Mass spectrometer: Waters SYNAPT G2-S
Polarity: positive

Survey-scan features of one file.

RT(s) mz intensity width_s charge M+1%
401 270.129 5.6e2 15 - -
401 246.064 5.0e2 3 - -
401 100.106 4.5e2 30 - -
405 128.071 7.1e2 28 - -
405 375.095 6.7e2 3 - -
405 275.103 5.8e2 5 - -
405 386.126 5.6e2 5 - -
406 338.146 6.6e2 13 - -
406 465.226 6.0e2 6 - -
406 983.259 5.5e2 5 - -
406 363.163 5.2e2 9 - -
407 768.243 5.8e2 10 - -
407 332.115 4.9e2 30 - -
407 287.094 4.7e2 27 - -
409 430.156 7.8e2 8 - -
409 276.090 7.0e2 27 - -
409 183.113 6.4e2 9 - -
409 368.182 5.7e2 14 - -
409 395.188 5.3e2 9 - -
409 328.121 8.1e2 10 - -
409 214.252 6.8e2 7 - -
409 1129.321 6.4e2 5 - -
409 355.069 6.2e2 15 - -
409 550.631 5.1e2 7 - -
409 365.144 5.0e2 28 - -
409 489.208 4.9e2 6 - -
409 224.128 4.6e2 29 - -
410 347.133 8.2e2 25 - -
410 361.144 5.9e2 5 - -
410 360.147 5.5e2 11 - -
410 248.095 5.3e2 6 - -
410 304.121 4.9e2 8 - -
410 279.133 4.7e2 6 - -
410 1059.288 4.5e2 11 - -
410 303.107 6.6e2 17 - -
410 303.089 6.5e2 41 - -
410 710.212 5.9e2 4 - -
410 256.965 5.3e2 8 - -
410 202.180 5.2e2 18 - -
411 268.299 7.1e2 25 - -
411 275.106 6.7e2 3 - -
411 310.132 5.6e2 7 - -
411 169.098 5.3e2 17 - -
411 215.176 5.1e2 10 - -
411 251.039 5.1e2 28 - -
411 261.080 4.9e2 7 - -
411 687.199 4.7e2 17 - -
411 390.164 7.2e2 4 - -
411 258.080 5.3e2 18 - -
411 361.137 5.2e2 4 - -
411 341.181 5.0e2 10 - -
412 163.076 8.1e2 15 - -
412 233.048 7.6e2 28 - -
412 211.144 7.0e2 17 - -
412 418.172 4.7e2 10 - -
413 1129.308 8.3e2 12 - -
413 197.128 4.5e2 25 - -
413 78.985 4.5e2 16 - -
413 260.094 4.8e2 27 - -
414 710.205 6.8e2 16 1 51
414 124.025 4.8e2 12 - -
414 281.050 4.6e2 12 - -
414 181.086 8.2e2 9 - -
414 135.081 6.2e2 27 - -
414 271.199 5.4e2 10 - -
414 414.159 4.8e2 11 - -
416 909.269 6.6e2 5 - -
416 409.196 6.3e2 7 1 43
416 277.085 4.8e2 14 - -
416 102.092 7.6e2 22 - -
416 223.109 4.8e2 17 - -
416 100.112 4.7e2 30 - -
418 836.238 6.9e2 10 - -
418 279.135 6.4e2 12 - -
418 1058.293 6.2e2 21 - -
419 122.082 5.8e2 24 - -
419 254.121 5.1e2 17 - -
420 382.268 9.3e2 13 - -
420 315.154 7.5e2 14 - -
420 170.081 6.0e2 28 - -
420 316.120 6.0e2 18 - -
420 510.258 5.5e2 18 - -
420 335.341 4.8e2 28 - -
420 246.080 4.6e2 17 - -
420 121.040 8.6e2 12 - -
420 159.047 5.3e2 9 - -
420 257.083 4.7e2 24 - -
420 186.160 4.6e2 13 - -
421 479.215 5.8e2 19 - -
421 155.071 4.7e2 26 - -
421 137.060 4.7e2 15 - -
422 322.130 4.6e2 17 - -
424 290.104 7.8e2 18 - -
424 1129.318 7.6e2 20 - -
424 418.171 6.4e2 12 - -
424 405.166 6.1e2 14 - -
424 270.145 6.1e2 25 - -
424 333.145 5.9e2 14 - -
424 316.124 5.2e2 9 - -
424 1054.277 5.1e2 7 - -
424 242.284 8.8e2 34 - -
424 258.279 8.0e2 35 - -
424 1056.277 7.6e2 5 - -
424 330.098 7.4e2 9 - -
424 74.097 7.0e2 17 - -
424 409.181 6.9e2 27 - -
424 344.114 6.8e2 18 - -
424 422.193 6.4e2 18 - -
424 163.042 6.4e2 31 - -
424 155.090 6.2e2 24 - -
424 227.107 5.4e2 6 - -
424 222.114 4.9e2 11 - -
425 402.097 9.2e2 20 - -
425 297.144 9.1e2 19 - -
425 224.092 7.5e2 5 - -
425 236.092 6.9e2 27 - -
425 466.226 6.7e2 5 - -
425 1131.319 5.7e2 17 - -
425 494.201 5.0e2 9 - -
425 836.228 4.9e2 13 - -
425 152.107 4.8e2 22 - -
426 984.271 6.5e2 30 - -
426 473.134 6.4e2 12 - -
426 292.124 5.6e2 19 - -
426 294.145 4.9e2 16 - -
426 457.228 4.7e2 9 - -
426 437.232 4.5e2 12 - -
427 461.204 8.8e2 20 - -
427 581.293 6.5e2 17 - -
427 278.103 5.8e2 10 - -
427 444.178 5.8e2 18 - -
427 168.101 5.6e2 20 - -
427 652.328 5.2e2 12 - -
427 269.099 5.1e2 27 - -
428 446.136 9.5e2 17 - -
428 479.219 9.4e2 10 - -
428 252.123 8.6e2 18 - -
428 212.237 8.4e2 41 - -
428 166.086 8.1e2 9 - -
428 156.113 7.7e2 6 - -
428 554.291 7.4e2 14 - -
428 532.241 7.3e2 15 - -
428 505.235 7.3e2 10 - -
428 510.252 7.2e2 11 - -
428 361.141 7.2e2 17 - -
428 200.092 6.9e2 14 - -
428 277.118 5.9e2 20 - -
428 281.120 5.8e2 12 - -
428 577.251 5.6e2 8 - -
428 356.115 5.5e2 30 - -
428 456.243 5.2e2 14 - -
428 332.357 5.0e2 34 - -
429 391.153 9.1e2 18 - -
429 363.161 8.7e2 10 - -
429 466.230 8.3e2 14 - -
429 506.216 8.2e2 14 - -
429 610.191 8.1e2 8 - -
429 450.173 6.8e2 14 - -
429 225.124 5.2e2 21 - -
429 501.197 5.2e2 15 - -
429 208.118 4.9e2 21 - -
429 88.076 4.9e2 8 - -
429 596.196 4.7e2 21 - -
429 142.086 4.7e2 6 - -
429 559.235 4.7e2 8 - -
429 521.209 4.6e2 9 - -
431 400.142 9.1e2 29 - -
431 341.182 8.5e2 10 - -
431 1057.295 8.2e2 7 - -
431 124.076 8.0e2 32 - -
431 312.155 7.3e2 14 - -
431 127.075 7.2e2 30 - -
431 493.227 7.2e2 7 - -
431 194.102 6.9e2 11 - -
431 478.226 6.6e2 9 - -
431 457.159 6.3e2 12 - -
431 559.244 6.2e2 14 - -
431 352.137 5.9e2 8 - -
432 312.228 7.2e2 29 - -
432 576.272 5.3e2 14 - -
432 536.163 4.9e2 18 - -
432 223.106 4.6e2 10 - -
434 611.183 6.1e2 20 - -
434 347.313 7.6e2 19 - -
436 241.271 7.7e2 17 - -
437 516.243 4.6e2 2 1 26
437 349.329 5.2e2 8 - -
437 612.180 4.9e2 2 - -
438 610.182 9.3e2 11 - -
438 230.248 6.6e2 4 - -
440 833.243 8.1e2 2 - -
440 402.407 5.0e2 1 - -
440 84.081 9.5e2 4 - -
440 982.268 4.5e2 3 - -
441 908.251 7.3e2 2 - -
441 332.406 5.2e2 41 - -
441 306.306 9.4e2 44 - -
441 550.628 6.6e2 3 - -
441 388.393 4.5e2 5 - -
441 516.540 5.4e2 7 - -
442 187.143 5.7e2 5 - -
442 1056.285 6.6e2 2 - -
442 362.365 9.2e2 4 - -
442 349.330 5.3e2 7 - -
444 980.277 7.2e2 7 - -
446 687.200 6.0e2 3 - -
446 1054.292 5.9e2 8 - -
446 59.060 5.8e2 3 - -
447 214.252 7.8e2 7 - -
447 761.209 4.5e2 5 - -
447 982.272 9.4e2 12 - -
447 909.263 7.1e2 2 1 24
448 570.597 6.9e2 1 - -
448 271.202 5.0e2 10 - -
451 466.231 6.3e2 7 - -
451 761.219 9.1e2 9 1 44
451 242.285 5.1e2 8 - -
452 1057.293 5.0e2 3 - -
452 983.274 5.8e2 3 - -
453 432.176 6.0e2 10 - -
453 275.105 4.6e2 11 - -
454 836.234 5.8e2 4 1 34
454 285.334 5.0e2 10 - -
456 164.128 5.1e2 5 - -
458 111.092 9.1e2 4 - -
458 435.178 4.6e2 14 - -
458 346.129 6.7e2 4 - -
459 686.203 6.6e2 2 - -
459 1055.302 5.7e2 7 - -
460 275.095 5.0e2 3 - -
460 324.153 4.9e2 2 - -
461 908.264 6.5e2 2 - -
461 140.001 5.9e2 10 - -
462 195.122 8.3e2 2 - -
462 909.261 7.3e2 5 - -
462 268.301 7.2e2 4 - -
463 1129.312 5.0e2 6 - -
463 835.247 4.6e2 7 - -
463 329.105 5.8e2 7 - -
463 981.264 5.0e2 3 - -
463 352.214 7.8e2 5 - -
463 982.268 6.7e2 5 - -
464 981.286 7.8e2 7 - -
464 906.246 6.2e2 4 - -
464 493.227 6.0e2 3 - -
464 983.276 7.6e2 6 - -
466 471.176 4.5e2 4 - -
466 180.103 5.3e2 12 - -
466 550.632 4.7e2 5 - -
467 983.284 4.8e2 3 - -
467 183.112 6.1e2 7 - -
467 684.207 8.9e2 6 - -
467 415.152 5.6e2 7 - -
467 981.276 9.3e2 12 - -
467 275.094 7.6e2 1 - -
467 909.256 7.1e2 9 - -
467 356.115 4.6e2 2 - -
468 352.215 6.3e2 4 - -
468 483.255 5.0e2 2 - -
468 140.002 6.3e2 14 - -
468 112.896 6.0e2 7 - -
469 400.141 5.2e2 5 - -
470 149.026 8.2e2 5 - -
470 183.084 4.6e2 7 - -
472 111.092 8.5e2 6 - -
472 390.167 6.0e2 2 - -
473 516.542 4.5e2 4 - -
473 836.229 4.5e2 6 - -
473 554.292 6.1e2 3 - -
473 270.144 5.1e2 6 - -
473 326.377 7.9e2 14 - -
473 280.097 6.9e2 9 - -
473 240.232 5.0e2 14 - -
473 140.002 7.0e2 14 - -
473 124.024 6.5e2 3 - -
473 276.090 4.9e2 1 - -
473 275.096 4.6e2 2 - -
474 980.260 4.7e2 4 - -
474 236.091 5.3e2 7 - -
476 391.149 7.8e2 3 - -
476 368.179 4.7e2 6 - -
477 466.229 7.4e2 2 1 28
477 379.133 5.6e2 1 - -
477 430.154 5.3e2 4 - -
477 275.103 4.6e2 3 - -
477 684.200 8.4e2 2 - -
477 1129.315 5.8e2 5 1 86
478 982.283 7.9e2 7 - -
478 981.288 5.9e2 5 - -
478 761.214 4.6e2 9 1 71
479 1056.289 7.3e2 4 - -
479 261.079 4.9e2 6 - -
479 276.092 4.8e2 7 - -
481 479.219 7.7e2 4 - -
481 135.044 5.4e2 11 - -
481 581.295 4.6e2 2 - -
482 354.238 6.5e2 2 - -
482 306.306 8.7e2 32 - -
482 326.379 8.3e2 11 - -
482 347.132 5.2e2 7 - -
482 276.090 4.8e2 7 - -
482 1056.305 6.0e2 1 - -
482 559.246 4.6e2 5 1 48
483 329.106 9.3e2 2 - -
483 275.105 7.4e2 7 - -
483 409.183 4.7e2 2 - -
483 303.107 5.2e2 7 - -
483 444.180 5.2e2 3 - -
483 261.077 5.6e2 1 - -
483 487.500 5.1e2 3 - -
483 685.210 5.0e2 2 - -
484 835.236 8.6e2 15 - -
484 983.266 5.5e2 7 - -
484 1055.295 7.9e2 11 - -
484 760.210 8.2e2 7 - -
484 409.199 5.0e2 7 - -
484 324.156 4.9e2 11 - -
487 159.047 5.4e2 4 - -
487 329.102 8.7e2 9 - -
487 909.255 8.1e2 10 - -
487 364.141 7.6e2 22 - -
487 111.092 7.1e2 5 - -
487 279.133 4.8e2 5 - -
487 233.048 4.6e2 14 - -
488 195.121 5.7e2 6 - -
489 270.146 6.3e2 7 - -
489 288.087 4.7e2 3 - -
489 501.193 4.5e2 11 - -
489 430.162 6.5e2 4 - -
489 233.954 4.7e2 15 - -
490 510.255 4.6e2 15 - -
490 285.332 4.7e2 2 - -
491 278.102 4.9e2 7 - -
491 332.113 5.4e2 13 - -
492 1128.310 5.2e2 15 - -
492 761.225 4.8e2 3 - -
492 287.092 6.0e2 2 - -
492 124.025 7.9e2 2 - -
492 127.075 5.7e2 23 - -
493 391.169 5.1e2 6 - -
493 1129.321 4.7e2 2 - -
493 246.080 4.6e2 2 - -
493 909.252 8.7e2 2 - -
493 139.050 7.2e2 10 - -
493 415.170 5.6e2 5 - -
493 330.099 5.5e2 24 - -
493 338.162 6.9e2 5 - -
493 386.124 6.4e2 6 - -
493 430.166 5.3e2 1 - -
493 198.972 5.0e2 14 - -
493 137.059 4.9e2 12 - -
493 489.208 4.5e2 2 - -
494 981.286 8.0e2 8 - -
494 242.284 5.5e2 5 - -
494 297.142 5.4e2 8 - -
494 1130.306 4.6e2 13 - -
494 402.097 8.6e2 22 - -
494 241.272 4.6e2 10 - -
494 1054.290 8.4e2 5 - -
494 466.231 8.2e2 4 - -
494 532.243 7.9e2 4 - -
494 303.108 6.1e2 31 - -
494 1057.283 5.2e2 5 - -
494 287.094 4.7e2 4 - -
494 449.199 4.6e2 9 - -
494 290.107 5.7e2 3 - -
494 180.998 4.9e2 6 - -
494 303.086 4.8e2 3 - -
494 376.103 4.7e2 2 - -
496 983.272 8.5e2 7 - -
496 316.121 7.5e2 3 - -
496 444.176 6.9e2 15 - -
496 1056.304 5.0e2 4 - -
496 466.226 8.0e2 3 - -
496 347.312 7.1e2 8 - -
496 360.152 6.8e2 3 - -
497 344.114 5.5e2 12 - -
497 156.962 4.7e2 14 - -
497 909.266 6.8e2 2 - -
497 418.171 5.7e2 6 - -
497 405.166 5.5e2 7 - -
497 452.204 5.3e2 8 - -
497 581.291 4.9e2 19 - -
497 515.212 4.8e2 3 - -
497 258.278 8.0e2 4 - -
497 473.133 5.7e2 5 1 42
497 276.090 6.5e2 20 - -
497 310.129 5.1e2 14 - -
497 909.243 4.7e2 3 - -
497 471.181 4.6e2 4 - -
498 835.240 8.0e2 6 - -
498 307.130 7.6e2 6 - -
498 252.123 7.3e2 27 - -
498 166.086 6.5e2 15 - -
498 724.365 4.6e2 7 - -
498 225.122 4.5e2 5 - -
500 599.227 5.5e2 5 - -
501 409.176 6.7e2 3 - -
502 328.121 7.7e2 6 - -
502 347.313 7.3e2 11 - -
